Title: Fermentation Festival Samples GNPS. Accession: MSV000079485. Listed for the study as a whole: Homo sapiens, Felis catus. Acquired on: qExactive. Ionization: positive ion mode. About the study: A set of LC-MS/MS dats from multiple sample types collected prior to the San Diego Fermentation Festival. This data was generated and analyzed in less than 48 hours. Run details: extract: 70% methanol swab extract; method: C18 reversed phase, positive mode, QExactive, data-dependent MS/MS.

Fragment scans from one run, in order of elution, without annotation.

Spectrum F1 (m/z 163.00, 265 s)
m/z|abundance (%)
105.0338|23
116.9664|27
139.9821|100

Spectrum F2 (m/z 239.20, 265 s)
m/z|abundance (%)
105.0338|10
107.0859|12
109.1015|44
119.0856|15
121.1013|16
123.0806|12
123.1170|19
133.1012|19
137.0959|11
137.1327|11
147.1167|12
203.1793|29
211.2054|100
221.1895|11

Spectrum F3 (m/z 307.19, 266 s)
m/z|abundance (%)
107.0860|20
119.0855|21
125.0964|18
135.0803|24
149.0960|17
163.0751|19
163.1108|18
191.1065|25
243.1741|36
245.0701|24
261.1852|31
271.1700|18
289.1795|72
307.1880|100

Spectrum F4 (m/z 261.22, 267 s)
m/z|abundance (%)
109.1013|12
121.1012|19
133.1010|16
135.1168|18
145.1010|13
147.1169|20
149.0232|18
149.1323|12
159.1169|16
161.1323|13
163.1114|31
173.1324|14
243.2104|52
261.2208|100

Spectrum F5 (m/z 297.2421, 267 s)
m/z|abundance (%)
107.0859|52
109.1015|88
121.1013|100
123.1169|47
127.1118|45
131.0856|27
135.1169|75
137.1324|26
149.1324|58
163.1118|29
233.2262|28
243.2106|33
261.2213|41
279.2314|41

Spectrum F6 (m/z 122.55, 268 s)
m/z|abundance (%)
100.0250|34
105.0338|34
106.9344|16
116.9665|100
117.9658|33

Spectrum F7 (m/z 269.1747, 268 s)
m/z|abundance (%)
107.0859|51
109.1015|15
111.0807|18
117.0700|26
121.1013|40
131.0855|29
133.1012|41
135.1168|32
149.1324|89
159.1168|100
161.1324|23
177.1273|40
195.1380|20
269.1743|72

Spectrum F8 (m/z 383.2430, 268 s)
m/z|abundance (%)
107.0858|22
109.1015|47
137.0960|65
145.1012|21
163.1117|52
165.0909|30
171.1164|19
179.1068|28
189.1274|25
193.1221|19
207.1378|100
245.1898|46
273.1844|36
291.1950|90

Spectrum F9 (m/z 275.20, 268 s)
m/z|abundance (%)
105.0702|21
119.0857|17
131.0856|15
133.1012|28
145.1012|16
147.1167|20
159.1168|35
161.0960|19
163.1116|18
173.1322|16
177.1271|18
201.1274|15
257.1897|44
275.2002|100

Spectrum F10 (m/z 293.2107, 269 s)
m/z|abundance (%)
105.0702|37
107.0494|67
107.0858|37
121.1013|37
133.1011|53
145.1011|33
151.1117|85
159.1165|43
161.0960|74
163.1116|100
177.1272|91
229.1947|44
275.2001|72
293.2100|40

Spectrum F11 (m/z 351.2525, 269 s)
m/z|abundance (%)
105.0702|49
107.0858|61
109.1014|49
119.0856|69
121.1013|42
133.1011|71
135.1168|50
147.1165|87
149.1323|42
151.1113|44
161.1323|100
259.2053|78
277.2154|73
351.2531|60

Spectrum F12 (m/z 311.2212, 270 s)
m/z|abundance (%)
107.0858|39
109.1014|40
111.0807|48
133.1012|82
135.1168|50
137.0961|41
151.1117|34
155.1062|35
159.1167|68
163.1117|47
177.1272|42
257.1896|46
275.2001|100
293.2105|56

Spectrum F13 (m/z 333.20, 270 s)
m/z|abundance (%)
107.0857|2
109.1014|4
127.1118|3
188.0464|6
203.0700|74
209.1141|3
217.1194|3
231.0648|56
249.0752|12
280.2352|3
333.2030|100

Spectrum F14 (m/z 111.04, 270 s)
m/z|abundance (%)
111.0442|38
111.0807|100
111.0920|14

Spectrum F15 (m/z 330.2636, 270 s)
m/z|abundance (%)
107.0858|22
109.1015|14
121.1013|11
125.0961|99
133.1012|13
135.1167|16
151.1115|33
161.1324|27
163.1114|11
171.1015|32
179.1428|17
189.1119|100
259.2054|15
277.2156|79

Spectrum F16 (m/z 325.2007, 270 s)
m/z|abundance (%)
107.0857|27
109.1014|28
119.0857|22
121.1012|33
135.1167|37
137.0961|23
149.1324|22
151.0752|44
163.1113|22
179.1065|35
193.1221|100
215.1795|39
233.1897|24
289.1798|28

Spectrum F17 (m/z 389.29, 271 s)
m/z|abundance (%)
107.0859|53
109.1014|100
121.1013|85
123.1170|51
135.1169|65
137.1323|41
139.1115|52
147.1168|35
149.1324|43
173.1324|34
243.2103|36
261.2208|80
279.2314|91
353.2677|37

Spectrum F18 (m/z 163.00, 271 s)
m/z|abundance (%)
105.0338|24
116.9663|28
139.9820|100

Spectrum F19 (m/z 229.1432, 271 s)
m/z|abundance (%)
109.1014|100
111.0807|5
119.0856|9
137.0961|8
155.1065|16
173.1171|21
229.1427|36

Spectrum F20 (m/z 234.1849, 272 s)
m/z|abundance (%)
105.0701|100
122.0965|91
149.0121|6
234.1848|38

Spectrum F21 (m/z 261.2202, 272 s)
m/z|abundance (%)
107.0857|15
121.1013|30
133.1012|17
135.1167|27
145.1011|17
147.1167|17
149.1324|18
159.1166|15
161.1323|18
163.1479|19
173.1323|17
187.1478|16
243.2103|96
261.2208|100

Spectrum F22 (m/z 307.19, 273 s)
m/z|abundance (%)
105.0699|22
107.0859|35
109.1012|29
125.0963|30
135.0806|43
149.0961|21
151.0755|22
163.1114|24
179.1059|33
191.1066|42
261.1848|38
271.1690|32
289.1792|95
307.1878|100

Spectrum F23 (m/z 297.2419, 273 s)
m/z|abundance (%)
107.0858|26
109.1014|100
113.0963|32
121.1012|43
123.1169|49
133.1011|20
135.1167|37
137.1323|19
147.1166|24
149.1324|31
159.1168|20
173.1324|27
261.2208|23
279.2313|32

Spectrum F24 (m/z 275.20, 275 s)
m/z|abundance (%)
105.0701|35
107.0859|14
119.0856|38
121.1011|16
131.0855|17
133.1012|49
145.1011|21
147.1167|35
157.1008|12
159.1167|23
161.1324|11
173.1324|28
257.1894|17
275.2002|100

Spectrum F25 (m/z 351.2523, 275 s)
m/z|abundance (%)
105.0702|69
107.0857|85
109.1013|62
119.0855|78
121.1013|52
133.1011|79
135.1169|66
147.1167|80
151.1115|65
161.1320|100
175.1478|51
259.2053|84
277.2145|61
351.2533|55

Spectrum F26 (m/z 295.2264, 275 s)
m/z|abundance (%)
107.0858|50
109.1014|57
119.0857|30
121.1013|43
125.0962|49
133.1012|37
135.1168|42
137.0961|34
147.1166|29
151.1116|62
161.1328|27
163.1115|32
259.2050|29
277.2156|100

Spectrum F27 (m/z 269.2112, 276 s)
m/z|abundance (%)
107.0860|49
109.1014|39
121.1014|56
123.1171|44
131.0852|32
133.1010|35
135.0803|43
135.1168|43
141.1273|100
149.1323|43
159.1165|57
215.1786|52
233.1898|40
251.2001|42

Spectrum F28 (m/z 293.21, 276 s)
m/z|abundance (%)
107.0858|47
109.1015|31
119.0857|38
121.1012|36
133.1012|41
137.0960|97
145.1013|34
147.1166|35
149.0959|58
151.1116|72
163.1114|77
223.1325|49
275.2003|90
293.2103|100

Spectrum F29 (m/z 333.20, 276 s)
m/z|abundance (%)
188.0466|9
203.0701|100
231.0649|79
249.0755|18
333.2031|32

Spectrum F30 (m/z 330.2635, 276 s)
m/z|abundance (%)
107.0858|45
109.1014|100
119.0857|42
121.1014|33
123.1170|30
125.0963|39
133.1011|29
135.1167|24
137.0962|27
147.1170|28
155.1066|58
161.1323|27
173.1173|50
277.2159|57

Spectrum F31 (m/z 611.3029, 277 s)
m/z|abundance (%)
107.0860|1
125.0959|4
175.0964|2
189.1117|2
193.0831|1
197.0780|12
211.0938|30
213.1116|5
225.1099|2
227.1275|11
367.2085|2
423.1964|43
437.2139|29
611.2977|100

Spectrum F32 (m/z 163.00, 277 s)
m/z|abundance (%)
105.0338|79
116.9663|27
139.9820|100

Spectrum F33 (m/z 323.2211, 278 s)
m/z|abundance (%)
107.0859|45
109.0652|38
119.0860|37
121.1014|42
123.0802|39
133.1009|53
135.0802|43
137.0959|42
149.0960|51
151.1116|78
153.0910|39
183.1017|64
305.2130|45
323.2195|100

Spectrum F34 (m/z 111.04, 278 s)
m/z|abundance (%)
111.0443|41
111.0807|100
111.0919|16
111.1082|4

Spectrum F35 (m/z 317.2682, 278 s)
m/z|abundance (%)
107.0859|36
109.1014|71
111.1171|81
121.1011|47
123.1169|38
133.1011|70
135.1169|36
147.1167|66
149.1325|44
161.1323|46
163.1478|52
175.1480|50
245.2260|100
263.2365|51

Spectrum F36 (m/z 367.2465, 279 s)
m/z|abundance (%)
109.1014|3
125.0961|4
152.9946|15
162.9789|18
180.9894|100
199.0000|4
237.0523|4
275.2003|6
293.2104|19
367.2463|9

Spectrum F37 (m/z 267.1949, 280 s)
m/z|abundance (%)
105.0701|11
107.0858|41
109.1015|18
119.0856|14
121.1013|13
123.0805|8
125.0962|100
133.1010|15
141.0904|14
147.1166|10
153.0909|9
181.1218|8
249.1836|20
267.1944|12

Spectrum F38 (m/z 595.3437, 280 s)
m/z|abundance (%)
125.0963|1
139.0396|1
211.0934|1
245.1378|1
251.1253|2
267.1213|2
351.2139|13
379.2097|1
407.2406|10
439.2321|2
465.2421|1
495.2568|5
577.3315|1
595.3450|100

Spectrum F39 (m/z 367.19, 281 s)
m/z|abundance (%)
152.9946|14
162.9790|15
180.9895|100
199.0002|5
237.0521|4
275.1999|4
293.2106|9

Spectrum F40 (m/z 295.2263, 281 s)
m/z|abundance (%)
107.0858|36
109.1015|33
119.0856|18
121.1013|29
125.0962|24
133.1013|23
135.1169|26
147.1166|21
149.1324|18
151.1116|41
161.1323|21
165.1274|20
277.2159|100
295.2262|52

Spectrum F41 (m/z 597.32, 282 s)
m/z|abundance (%)
125.0960|4
183.0992|9
189.1116|3
211.0939|19
227.1273|12
249.1093|4
269.1337|2
353.2280|2
387.2380|3
409.2177|49
437.2143|22
597.3227|100

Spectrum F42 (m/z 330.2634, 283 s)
m/z|abundance (%)
107.0858|50
109.1014|100
119.0856|41
121.1013|51
125.0962|39
133.1011|40
135.1168|36
139.1116|55
147.1166|34
149.1324|32
155.1065|65
173.1174|60
193.1221|31
277.2157|71

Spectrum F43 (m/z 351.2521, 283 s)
m/z|abundance (%)
105.0703|30
107.0858|36
109.1014|19
119.0858|38
121.1012|33
133.1011|57
135.1168|39
145.1012|22
147.1167|51
149.1323|30
159.1169|25
161.1322|30
241.1946|30
259.2052|100

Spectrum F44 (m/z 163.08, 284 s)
m/z|abundance (%)
105.0338|100
116.9664|25
139.9821|96

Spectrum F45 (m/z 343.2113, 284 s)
m/z|abundance (%)
107.0859|21
109.1015|100
119.0857|24
121.1013|19
125.0962|59
133.1012|16
135.1169|18
137.0961|63
151.1115|11
155.1066|65
163.1116|29
171.1013|22
189.1121|53
227.1274|21

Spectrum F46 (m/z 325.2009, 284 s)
m/z|abundance (%)
107.0859|33
109.1014|100
119.0857|22
121.1014|29
125.0963|44
133.1012|17
135.1167|26
137.0960|41
145.1010|14
153.0905|16
155.1068|36
163.1119|22
289.1792|21
307.1902|18

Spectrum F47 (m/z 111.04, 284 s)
m/z|abundance (%)
111.0444|33
111.0807|100
111.0920|16
111.1082|6

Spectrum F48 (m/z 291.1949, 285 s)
m/z|abundance (%)
109.1014|37
119.0858|20
137.0961|51
145.1010|20
163.1116|40
165.0910|23
171.1165|19
173.0957|19
179.1065|23
189.1272|26
207.1377|85
245.1898|51
273.1846|46
291.1947|100

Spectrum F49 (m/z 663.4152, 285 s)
m/z|abundance (%)
213.0796|12
229.0745|52
231.0904|10
243.0903|10
247.0849|21
255.0901|4
261.1005|6
269.1056|12
285.1005|7
333.1729|12
335.2192|6
351.1827|62
369.1943|100
387.2073|5

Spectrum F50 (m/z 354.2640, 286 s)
m/z|abundance (%)
100.1124|11
103.0757|100
109.1014|4
119.0705|4
137.0960|6
154.1225|56
163.1327|4
167.1067|4
172.1330|39
196.1331|17
277.2159|6
294.2422|16
308.2576|7
354.2685|4

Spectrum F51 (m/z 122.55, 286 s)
m/z|abundance (%)
100.0244|100
105.0340|40
107.0731|30
116.9666|39

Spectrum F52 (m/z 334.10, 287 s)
m/z|abundance (%)
105.0337|93
106.0370|4
149.0595|100
150.0629|20
151.0649|12
179.0012|7
197.0118|26
215.0223|7
267.0534|17
285.0639|3
327.0531|5

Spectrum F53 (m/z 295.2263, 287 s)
m/z|abundance (%)
107.0859|47
109.1014|44
111.0807|35
119.0857|29
121.1013|33
125.0962|30
133.1011|42
135.1168|30
147.1167|34
151.1116|27
165.1273|26
179.1431|59
277.2161|100
295.2266|56

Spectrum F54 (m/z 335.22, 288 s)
m/z|abundance (%)
105.0338|100
106.0372|28
149.0596|88
150.0630|40
151.0653|11
152.0675|5
179.0014|12
197.0119|23
198.0154|7
215.0226|6
267.0534|12
268.0570|7
285.0643|4
335.2188|37

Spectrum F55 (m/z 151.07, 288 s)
m/z|abundance (%)
105.0338|70
106.0372|56
107.0396|100
107.0857|4

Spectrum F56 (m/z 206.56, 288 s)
m/z|abundance (%)
105.0338|100
106.0370|4
179.0013|15
197.0120|50

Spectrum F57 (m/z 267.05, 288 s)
m/z|abundance (%)
105.0338|12
109.1012|5
179.0013|24
197.0120|100
214.9859|6
215.0224|38
226.9844|3
267.0536|10

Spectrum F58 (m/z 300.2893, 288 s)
m/z|abundance (%)
107.0859|13
109.1015|14
121.1014|22
123.1168|8
133.1012|3
135.1166|14
149.1324|3
162.1364|4
246.2297|11
264.2418|4
264.2683|10
282.2147|7
282.2787|100

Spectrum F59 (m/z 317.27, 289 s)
m/z|abundance (%)
105.0338|28
106.0371|19
107.0398|6
109.1015|4
111.1170|5
133.1012|5
147.1167|4
149.0597|100
149.1324|4
150.0630|96
151.0651|71
161.1323|4
175.1480|3
245.2259|5

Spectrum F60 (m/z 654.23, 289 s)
m/z|abundance (%)
337.1041|56
338.1075|100
339.1100|91
340.1126|51
